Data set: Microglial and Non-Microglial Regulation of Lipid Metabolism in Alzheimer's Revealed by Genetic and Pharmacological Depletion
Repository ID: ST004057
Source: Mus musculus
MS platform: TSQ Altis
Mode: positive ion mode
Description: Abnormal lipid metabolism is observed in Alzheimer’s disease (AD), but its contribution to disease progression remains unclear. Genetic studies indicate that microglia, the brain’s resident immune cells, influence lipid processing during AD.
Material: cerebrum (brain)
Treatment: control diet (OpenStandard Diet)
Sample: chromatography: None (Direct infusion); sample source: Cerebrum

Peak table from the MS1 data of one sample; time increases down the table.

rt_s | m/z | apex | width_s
27 | 942.4 | 2.1e5 | 13
28 | 652.5 | 3.0e5 | 13
28 | 983.1 | 2.7e5 | 28
28 | 968.8 | 2.6e5 | 39
28 | 540.4 | 1.9e5 | 38
28 | 563.9 | 1.8e5 | 11
28 | 910.4 | 1.7e5 | 8
29 | 729.2 | 2.6e5 | 285
29 | 879.7 | 2.5e5 | 38
29 | 954.1 | 2.1e5 | 13
29 | 826.0 | 1.6e5 | 10
29 | 591.9 | 1.6e5 | 8
30 | 895.6 | 5.8e5 | 14
30 | 686.4 | 4.2e5 | 5
30 | 988.2 | 2.9e5 | 11
30 | 958.7 | 2.2e5 | 41
30 | 980.3 | 2.1e5 | 22
30 | 552.2 | 1.7e5 | 29
30 | 972.3 | 1.6e5 | 19
30 | 608.8 | 1.5e5 | 4
31 | 553.4 | 4.1e5 | 33
31 | 867.5 | 3.9e5 | 5
31 | 847.4 | 3.0e5 | 17
31 | 838.0 | 2.7e5 | 15
31 | 975.4 | 2.1e5 | 16
31 | 961.9 | 2.0e5 | 277
32 | 642.3 | 2.8e5 | 23
32 | 941.6 | 2.7e5 | 16
32 | 875.3 | 2.6e5 | 19
32 | 881.0 | 2.1e5 | 12
33 | 512.3 | 7.4e5 | 4
33 | 917.6 | 5.8e5 | 4
33 | 903.3 | 2.2e5 | 9
33 | 994.4 | 2.1e5 | 23
33 | 961.5 | 2.1e5 | 14
34 | 867.9 | 1.1e6 | 5
34 | 865.9 | 3.2e5 | 21
34 | 941.1 | 3.0e5 | 12
34 | 955.5 | 3.0e5 | 10
34 | 621.6 | 3.0e5 | 5
